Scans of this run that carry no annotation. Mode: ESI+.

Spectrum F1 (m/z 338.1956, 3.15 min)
87.0435 0.658
99.0437 0.881
117.0885 0.869
135.0814 0.500
135.0982 0.974
173.0477 0.710
173.0794 0.921
175.0583 0.869
177.0051 0.658
181.1349 0.829
210.1139 0.763
217.1064 0.619
221.1420 0.671
225.0677 0.671
233.0710 0.487
251.0823 0.697
254.0254 0.553
261.1051 0.527
269.0848 0.500
291.1445 0.619
301.1259 0.921
321.3032 0.645
322.0492 0.566
327.2049 0.750
329.6950 1.000
331.1761 0.487
331.2298 0.737
336.2751 0.842

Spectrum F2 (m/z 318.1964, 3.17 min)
89.0597 0.340
89.1167 0.064
90.0588 0.079
131.0716 0.141
133.0856 0.917
151.0967 0.075
177.1101 1.000
178.1126 0.096
179.1176 0.100
181.0525 0.089
191.0003 0.112
209.0606 0.089
221.1377 0.344
223.0307 0.048
239.1502 0.079
249.1036 0.068
283.1749 0.062
299.1472 0.108
303.2894 0.054
309.1925 0.089
310.1866 0.056
310.2097 0.087

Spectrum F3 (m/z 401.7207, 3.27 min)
87.0445 0.596
111.0418 0.901
133.0849 0.887
155.0782 0.596
156.0739 0.390
157.0871 0.461
166.0912 0.511
173.0782 0.943
177.1090 0.873
179.1037 0.440
195.1272 0.440
221.1379 0.362
230.1165 1.000
246.1315 0.376
260.1156 0.418
271.1041 0.404
274.1385 0.418
287.1444 0.369
304.1506 0.461
309.0555 0.489
323.1320 0.496
331.1723 0.773
347.1655 0.560
349.1779 0.496
371.1884 0.511
391.1945 0.815
392.1791 0.468
393.2074 0.979

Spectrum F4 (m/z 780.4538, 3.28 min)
89.0588 0.049
99.0498 0.043
133.0931 0.055
155.0681 0.046
175.0946 0.049
176.1066 0.046
177.1143 0.043
199.0978 0.032
261.1413 0.034
305.1622 0.045
322.9951 0.034
331.1742 0.041
347.1702 0.035
371.0968 0.031
436.0225 0.035
436.2593 0.078
493.0164 0.044
546.1410 0.052
569.3184 0.049
634.1612 0.036
637.1993 0.031
641.1452 0.031
693.9843 0.034
736.0383 0.071
763.4348 0.113
764.4185 0.121
765.4252 0.045
780.4579 1.000

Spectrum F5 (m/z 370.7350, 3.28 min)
89.0593 0.386
107.0916 0.203
116.8636 0.239
133.0854 1.000
137.0136 0.223
144.0838 0.231
153.9309 0.092
167.0744 0.155
177.1119 0.303
193.1527 0.120
195.1212 0.167
199.1298 0.199
211.1679 0.199
221.1370 0.143
237.1095 0.127
239.1472 0.243
241.1936 0.227
259.1860 0.219
267.0019 0.159
275.1270 0.143
283.1679 0.191
284.1728 0.135
285.9099 0.195
316.8231 0.088
324.0994 0.199
347.1589 0.151
359.2494 0.139
363.2221 0.231

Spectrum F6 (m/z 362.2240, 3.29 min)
87.0470 0.065
89.0613 0.283
112.0478 0.111
115.0792 0.084
133.0851 1.000
161.8090 0.034
165.1104 0.113
177.1120 0.421
178.1185 0.124
186.1126 0.140
188.0666 0.059
219.1198 0.105
283.1765 0.138
285.1604 0.076
287.1327 0.124
291.1992 0.046
352.8989 0.094
353.2215 0.063
362.2207 0.084

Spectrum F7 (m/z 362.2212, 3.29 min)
87.0430 0.296
89.0611 0.603
90.0617 0.111
131.0658 0.080
133.0871 1.000
134.0855 0.158
151.1002 0.128
155.0737 0.149
155.0944 0.143
162.0686 0.109
175.0864 0.105
177.1118 0.971
178.1211 0.149
179.0103 0.092
181.0490 0.086
221.1483 0.130
265.1642 0.193
281.1381 0.124
283.1728 0.227
284.1234 0.134
309.1989 0.439
327.2137 0.128
328.2055 0.288
332.9595 0.107
344.0970 0.059
353.2249 0.057
360.2063 0.122
360.2380 0.055

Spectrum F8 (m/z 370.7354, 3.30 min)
89.0619 0.462
103.0381 0.071
133.0856 1.000
134.0860 0.068
166.0907 0.076
168.1315 0.074
175.0908 0.177
177.1102 0.403
201.1120 0.107
211.1791 0.076
219.0577 0.085
221.1395 0.138
232.1261 0.119
236.1122 0.083
239.1470 0.086
239.1642 0.138
257.0993 0.064
261.1092 0.108
275.1777 0.073
277.0963 0.068
283.1135 0.100
284.9380 0.080
327.2051 0.169
327.8845 0.080
331.2107 0.088
353.2265 0.074
354.1474 0.128
369.2044 0.095

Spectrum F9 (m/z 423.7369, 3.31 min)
89.0584 1.000
99.0442 0.785
113.0665 0.369
117.0947 0.299
129.0537 0.472
133.0887 0.332
155.0675 0.402
167.0691 0.341
177.1066 0.238
178.1179 0.374
193.0789 0.318
209.0772 0.187
217.0924 0.196
317.0660 0.182
330.1975 0.318
347.1830 0.224
348.1708 0.187
350.1887 0.196
355.1991 0.257
359.2451 0.238
367.2089 0.210
375.1895 0.168
391.1964 0.196
393.2196 0.341
404.2370 0.266
411.2255 0.266
415.2233 0.290
416.1919 0.252

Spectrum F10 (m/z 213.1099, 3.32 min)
83.0234 0.085
84.9562 0.081
89.0197 0.070
109.1011 0.053
125.9849 0.081
143.9962 0.057
153.0484 0.083
162.0094 0.107
185.0185 0.088
195.1304 0.072
196.1251 0.092
213.1093 1.000

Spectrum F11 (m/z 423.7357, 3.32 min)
89.0600 0.667
99.0406 0.254
129.0505 0.312
133.0871 1.000
169.0811 0.242
177.0541 0.217
177.1123 0.771
189.0456 0.233
209.0736 0.217
219.1238 0.250
224.1490 0.317
239.1467 0.258
243.1362 0.292
259.1193 0.367
282.1294 0.312
291.1155 0.221
303.1458 0.250
305.1570 0.396
321.0768 0.246
327.2020 0.288
345.1520 0.254
347.1645 0.413
349.1784 0.217
357.9935 0.292
389.0533 0.229
391.1906 0.333
404.0984 0.250
413.2304 0.213

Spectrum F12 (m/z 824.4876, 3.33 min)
108.0724 0.170
173.0763 0.153
177.1143 0.297
193.1079 0.170
195.1346 0.140
199.1026 0.230
201.0485 0.210
221.1381 0.270
222.1341 0.130
243.1179 0.187
285.0780 0.163
313.1658 0.133
331.1072 0.263
331.1733 0.197
349.1796 0.137
350.9487 0.167
362.7843 0.143
368.1198 0.153
369.1538 0.210
383.1071 0.163
413.0494 0.147
415.2415 0.247
524.1334 0.140
528.9091 0.137
702.6944 0.160
807.4650 0.450
809.4487 0.183
824.4822 1.000

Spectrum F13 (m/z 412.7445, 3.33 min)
89.0593 0.393
113.0541 0.411
122.0675 0.268
129.0534 0.246
131.9837 0.168
133.0852 1.000
137.0573 0.193
177.1113 0.521
194.9735 0.161
195.0970 0.211
195.1220 0.250
225.1467 0.207
239.1468 0.421
263.1461 0.443
281.1436 0.175
297.1314 0.261
314.8666 0.193
327.1459 0.171
327.1991 0.250
331.2152 0.193
353.2133 0.232
354.9625 0.157
367.1733 0.193
372.2227 0.225
375.1987 0.161
391.1962 0.229
393.2087 0.307
411.2152 0.179

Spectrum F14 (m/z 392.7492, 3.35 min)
89.0594 0.581
107.0667 0.087
121.0796 0.084
124.0803 0.101
133.0867 0.929
134.0905 0.179
177.1104 1.000
179.1307 0.137
189.0880 0.115
192.0788 0.093
195.1240 0.095
210.1181 0.215
219.1241 0.088
221.1356 0.187
227.1683 0.114
239.1488 0.251
265.1655 0.122
279.1812 0.107
283.1790 0.120
305.1526 0.108
327.2085 0.103
340.2142 0.088
357.0554 0.105
371.1124 0.094
371.2297 0.181
384.2445 0.192
384.7359 0.108
391.2146 0.158

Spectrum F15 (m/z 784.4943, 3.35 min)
89.0578 0.065
133.0850 0.262
176.0968 0.059
177.1073 0.120
178.1148 0.063
221.1401 0.047
243.1208 0.065
274.1217 0.081
305.1674 0.088
311.2094 0.029
325.1245 0.018
370.9986 0.039
382.9044 0.045
383.1552 0.030
402.7220 0.082
414.9975 0.044
504.3148 0.037
507.9682 0.031
519.9653 0.055
586.8767 0.083
629.3105 0.042
644.2028 0.038
706.4265 0.042
715.2329 0.058
767.4675 0.258
768.4892 0.091
769.4667 0.059
784.4980 1.000

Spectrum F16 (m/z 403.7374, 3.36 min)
89.0603 1.000
90.0603 0.156
102.0670 0.312
111.0494 0.143
117.0882 0.156
122.0643 0.135
133.0845 0.540
163.0746 0.151
177.1115 0.661
190.0635 0.159
195.1284 0.177
215.0566 0.119
221.1399 0.341
223.1583 0.159
232.1230 0.153
239.1539 0.146
252.1225 0.143
254.1454 0.249
261.1318 0.394
283.1753 0.188
304.8408 0.164
309.2005 0.122
319.9777 0.124
320.0528 0.124
327.1995 0.156
342.6935 0.138
343.1373 0.135
393.2404 0.209

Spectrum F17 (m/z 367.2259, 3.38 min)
149.0914 0.034
184.1685 1.000
185.0642 0.039
185.1697 0.132
195.0896 0.059
241.1450 0.039
249.1475 0.031
259.1497 0.054
307.1496 0.056
307.2054 0.057
319.1466 0.033
365.1926 0.045
367.2242 0.901

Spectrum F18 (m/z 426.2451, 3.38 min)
87.0444 0.327
89.0578 0.246
95.0481 0.160
99.0439 0.344
109.0313 0.125
111.0515 0.130
113.0576 0.167
133.0848 1.000
157.0551 0.209
177.1100 0.137
179.1320 0.121
186.9648 0.151
192.0757 0.135
203.1251 0.183
239.0768 0.162
241.1396 0.267
248.1508 0.146
261.1377 0.332
263.1465 0.165
267.1847 0.167
302.1397 0.137
305.1597 0.121
309.1262 0.139
331.2173 0.169
365.2098 0.135
379.2020 0.158
407.2395 0.207
417.2407 0.176

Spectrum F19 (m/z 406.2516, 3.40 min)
89.0602 0.860
133.0870 1.000
134.0854 0.080
155.1021 0.132
177.1104 0.488
179.1276 0.046
203.1329 0.136
219.1240 0.084
221.1426 0.084
233.0732 0.140
234.0712 0.088
239.1499 0.126
243.1332 0.140
247.0833 0.034
263.1443 0.090
269.1372 0.092
283.1763 0.191
285.0525 0.076
300.9220 0.063
324.0590 0.092
351.2108 0.071
373.0700 0.086
384.9003 0.063
385.2115 0.105
389.2127 0.164
391.9954 0.063
392.2496 0.092

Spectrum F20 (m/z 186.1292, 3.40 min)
84.9563 0.115
127.1001 0.118
143.9653 0.088
145.1042 0.115
163.1146 0.670
177.9759 0.118
181.1214 0.113
181.9786 0.079
186.1309 1.000

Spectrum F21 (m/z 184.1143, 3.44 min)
81.0727 0.081
85.1042 0.104
95.0170 0.086
99.0787 0.079
115.0524 0.065
123.1107 0.058
139.1113 0.034
140.0607 0.081
141.9540 0.028
143.0921 0.073
156.1400 0.053
157.1432 0.104
159.9693 0.084
161.0994 0.749
163.1141 0.077
177.9838 0.069
178.9977 0.083
179.1087 0.150
180.1102 0.073
181.1286 0.160
184.1138 1.000

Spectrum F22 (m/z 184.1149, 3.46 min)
81.0698 0.101
95.0145 0.128
113.9617 0.038
114.0601 0.055
123.0779 0.084
124.0394 0.065
126.9646 0.084
143.0874 0.113
145.1032 0.116
159.9686 0.048
161.0977 0.779
162.0957 0.118
166.0518 0.077
167.0991 0.096
177.9755 0.174
179.1064 0.306
181.0133 0.063
184.1130 1.000

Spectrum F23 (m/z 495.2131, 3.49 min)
137.0627 0.157
139.0546 0.127
151.0358 0.390
163.0739 0.123
165.0893 0.190
169.0471 0.653
184.0640 0.100
185.0838 0.188
221.0992 0.088
221.1185 0.106
225.0915 0.113
269.1352 0.088
279.1439 0.129
283.1725 0.109
295.0835 0.238
302.0256 0.134
313.0858 0.267
330.1621 0.123
332.2544 0.125
340.9572 0.123
386.1690 0.113
393.1060 0.152
431.1518 0.100
449.1693 0.119
481.2664 0.109
492.2746 0.129
493.2518 0.117
495.2144 1.000

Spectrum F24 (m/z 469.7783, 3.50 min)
89.0587 0.281
95.0440 0.071
111.0401 0.071
133.0869 1.000
155.0644 0.100
168.1085 0.098
175.0922 0.070
177.1120 0.185
215.1493 0.073
221.1381 0.126
233.0648 0.069
239.1492 0.104
257.1579 0.073
261.1048 0.070
265.1603 0.114
281.1036 0.074
283.1743 0.092
288.1174 0.102
298.1709 0.070
299.0916 0.084
351.1797 0.063
373.2381 0.073
393.2068 0.099
407.0488 0.066
450.2753 0.066
459.2849 0.070
461.2672 0.115
462.2694 0.217

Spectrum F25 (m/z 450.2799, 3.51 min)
87.0437 0.180
89.0579 0.578
89.0782 0.220
117.0953 0.177
133.0855 0.554
134.0861 0.140
139.0442 0.116
175.1026 0.220
177.1119 1.000
179.0677 0.134
181.9899 0.185
221.1305 0.129
237.1102 0.108
239.1465 0.116
253.1475 0.175
283.1707 0.121
292.8779 0.110
304.1776 0.110
310.8714 0.113
322.9082 0.113
344.8840 0.116
355.1657 0.110
359.2444 0.118
413.2074 0.110
419.2266 0.148
435.1722 0.175
439.2463 0.116
448.2101 0.145

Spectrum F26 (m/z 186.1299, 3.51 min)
79.0347 0.092
89.0413 0.044
93.0365 0.084
99.0617 0.095
123.0724 0.073
146.1067 0.072
159.0134 0.044
161.9699 0.059
163.1140 1.000
164.1162 0.063
167.1412 0.048
181.1250 0.271
181.9534 0.221
186.1278 0.792

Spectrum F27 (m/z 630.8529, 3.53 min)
89.0619 0.451
133.0867 1.000
155.0797 0.287
177.1106 0.457
233.0679 0.256
239.1438 0.338
243.1228 0.342
261.1278 0.488
277.0898 0.344
283.1764 0.363
287.1516 0.476
305.1569 0.689
309.1876 0.235
327.1964 0.259
349.1912 0.399
375.2014 0.265
393.2073 0.524
433.2006 0.283
437.2387 0.567
438.2345 0.256
481.2704 0.271
508.2875 0.268
569.3057 0.244
609.3054 0.265
619.8658 0.335
620.8683 0.296
622.3396 0.402
622.8397 0.247

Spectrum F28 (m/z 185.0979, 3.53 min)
98.9852 0.049
127.0897 0.098
143.0911 0.120
163.1149 1.000
169.1134 0.110
170.1865 0.034
178.9821 0.081
180.0181 0.079
181.1326 0.103
185.1014 0.240

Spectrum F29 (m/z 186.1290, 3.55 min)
79.0235 0.124
93.0399 0.059
142.1615 0.079
145.1076 0.203
163.1136 1.000
181.1239 0.218
186.1295 0.484

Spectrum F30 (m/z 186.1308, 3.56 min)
93.0370 0.061
97.0471 0.072
123.1158 0.054
129.9424 0.039
145.1138 0.045
163.1151 1.000
164.1164 0.204
169.0847 0.057
181.1227 0.264
186.1310 0.786

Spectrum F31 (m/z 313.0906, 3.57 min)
135.0430 0.217
139.1474 0.221
167.1410 0.270
179.0390 0.288
209.0884 0.202
211.2408 0.172
225.0725 0.812
237.1016 0.371
241.1149 0.150
245.1525 0.169
254.1466 0.146
269.0235 0.195
271.0965 0.344
272.0818 0.180
279.1385 0.543
279.2307 0.127
286.9268 0.210
294.0525 0.195
311.0871 0.049
311.1484 0.135
313.0939 1.000

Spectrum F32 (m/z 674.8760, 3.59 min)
89.0583 0.254
133.0893 0.455
177.1093 1.000
217.1087 0.247
232.8983 0.211
277.0952 0.728
283.1674 0.201
290.7912 0.204
297.1371 0.222
305.1525 0.351
331.1872 0.211
349.1770 0.211
375.2078 0.516
376.2008 0.215
393.2144 0.405
415.2522 0.208
437.2440 0.280
459.2664 0.219
479.1967 0.211
481.2607 0.538
523.2745 0.233
525.2869 0.448
549.2773 0.215
569.3132 0.226
663.9067 0.222
666.3941 0.269
667.8777 0.204
672.9326 0.211

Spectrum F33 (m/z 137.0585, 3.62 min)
93.0677 0.188
137.0588 1.000

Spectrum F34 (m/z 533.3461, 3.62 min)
87.0423 0.204
89.0602 0.358
118.0989 0.271
120.9872 0.124
133.0852 0.348
135.0948 0.197
161.0547 0.154
175.1000 0.147
177.1111 1.000
188.1075 0.211
212.9558 0.161
234.0434 0.151
239.0114 0.191
239.1657 0.141
269.0782 0.137
286.1662 0.244
297.0909 0.221
305.1544 0.151
307.1768 0.264
322.0702 0.181
349.1873 0.204
388.2650 0.191
396.2073 0.141
397.2672 0.241
400.2003 0.254
507.2601 0.187
515.1395 0.141
517.9646 0.177

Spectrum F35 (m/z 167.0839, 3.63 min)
84.9600 0.179
143.9957 0.133
151.0087 0.081
162.0081 0.240
165.0705 0.108
167.0863 1.000

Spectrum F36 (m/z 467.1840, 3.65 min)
89.0581 1.000
114.0632 0.129
131.0723 0.204
133.0840 0.816
137.0534 0.106
139.0899 0.206
153.0224 0.176
177.1120 0.552
179.0967 0.161
179.1354 0.122
195.1278 0.138
199.0908 0.224
206.0741 0.127
226.0059 0.118
239.1402 0.158
243.1211 0.213
275.1232 0.131
283.1765 0.380
287.1497 0.244
331.1785 0.156
349.1687 0.127
357.1221 0.138
371.2183 0.213
375.1846 0.109
393.1980 0.149
418.2169 0.124
437.2352 0.113
465.2437 0.158

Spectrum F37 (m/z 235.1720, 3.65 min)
86.0969 1.000
167.1005 0.399
174.9239 0.077
216.1166 0.208

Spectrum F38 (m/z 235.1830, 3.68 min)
86.0968 1.000
179.1058 0.240
195.1001 0.316
207.0561 0.165
216.1014 0.193
229.0707 0.184
231.0146 0.222
231.2122 0.108

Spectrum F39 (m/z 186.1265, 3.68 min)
99.0478 0.068
107.0477 0.062
117.0739 0.112
121.0675 0.077
127.0916 0.275
145.1061 0.121
162.8821 0.044
163.1144 1.000
163.1474 0.070
164.1238 0.070
174.9742 0.044
181.0176 0.067
181.1264 0.350
183.1396 0.069

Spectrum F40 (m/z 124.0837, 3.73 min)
123.0797 0.041
124.0395 0.375
124.0865 1.000
124.2426 0.052

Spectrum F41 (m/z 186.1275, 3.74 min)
79.0216 0.038
119.0549 0.036
127.0969 0.111
128.0905 0.045
144.9870 0.064
145.1053 0.218
153.9524 0.042
161.9793 0.052
162.1003 0.039
163.1156 1.000
163.9645 0.049
164.1144 0.137
177.0267 0.045
181.1269 0.372
182.1323 0.090

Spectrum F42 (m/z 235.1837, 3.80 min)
86.0985 1.000
99.9912 0.206
161.0794 0.163
187.0625 0.141
190.0610 0.127
217.0847 0.134
219.0962 0.116

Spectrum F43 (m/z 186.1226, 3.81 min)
126.0605 0.064
135.0865 0.058
145.9208 0.037
146.1092 0.057
157.0769 0.092
163.1129 1.000
164.1132 0.160
181.1258 0.191

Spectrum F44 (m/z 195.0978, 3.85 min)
172.9733 0.093
195.0994 1.000

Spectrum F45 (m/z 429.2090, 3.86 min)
124.0349 0.142
268.9378 0.175
300.1175 0.075
303.1281 0.156
303.1848 0.121
324.2623 0.137
334.3489 0.038
350.1096 0.116
377.2188 0.054
395.1753 0.089
411.2885 0.183
427.1824 0.099
429.2086 1.000

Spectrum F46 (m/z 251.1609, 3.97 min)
164.0468 0.071
175.1302 0.080
181.0499 0.094
183.2122 0.077
200.9176 0.023
207.9534 0.064
213.1280 0.123
213.2558 0.023
251.1638 1.000

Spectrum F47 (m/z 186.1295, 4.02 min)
83.0862 0.049
107.0521 0.034
120.0483 0.037
127.0986 0.075
145.1024 0.163
146.1102 0.043
162.9539 0.038
163.1149 1.000
164.1113 0.077
181.1253 0.507
182.1252 0.054
186.1301 0.789

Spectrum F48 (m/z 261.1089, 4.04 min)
95.0837 0.119
175.0689 0.136
199.1085 0.067
242.1295 0.096
243.0777 0.141
243.1611 0.114
244.1460 0.119
255.9477 0.072
261.1127 1.000

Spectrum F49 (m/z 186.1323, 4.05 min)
75.0245 0.043
77.0070 0.040
107.0483 0.074
121.0678 0.056
127.0926 0.124
140.9934 0.036
145.1011 0.155
147.0976 0.039
161.0780 0.031
161.0971 0.063
163.1142 1.000
164.1165 0.302
169.0453 0.036
179.9847 0.052
181.1253 0.552
181.9556 0.036
182.1303 0.086
186.1302 0.973

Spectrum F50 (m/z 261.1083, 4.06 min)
143.1019 0.939
187.0168 0.569
225.1095 1.000
228.9822 0.769
243.1606 0.461

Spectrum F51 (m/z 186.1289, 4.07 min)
97.0342 0.030
123.1124 0.034
145.1077 0.127
145.9356 0.044
149.1317 0.030
160.9806 0.032
163.0353 0.035
163.1151 1.000
164.1180 0.207
180.0195 0.035
181.1249 0.349
182.1307 0.051
186.1305 0.886

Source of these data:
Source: Homo sapiens
Instrument: maXis
Preparation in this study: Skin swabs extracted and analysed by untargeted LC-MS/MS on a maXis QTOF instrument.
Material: skin swab
Clinical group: psoriasis
Data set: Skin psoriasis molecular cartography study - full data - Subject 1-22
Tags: Skin, Psoriasis
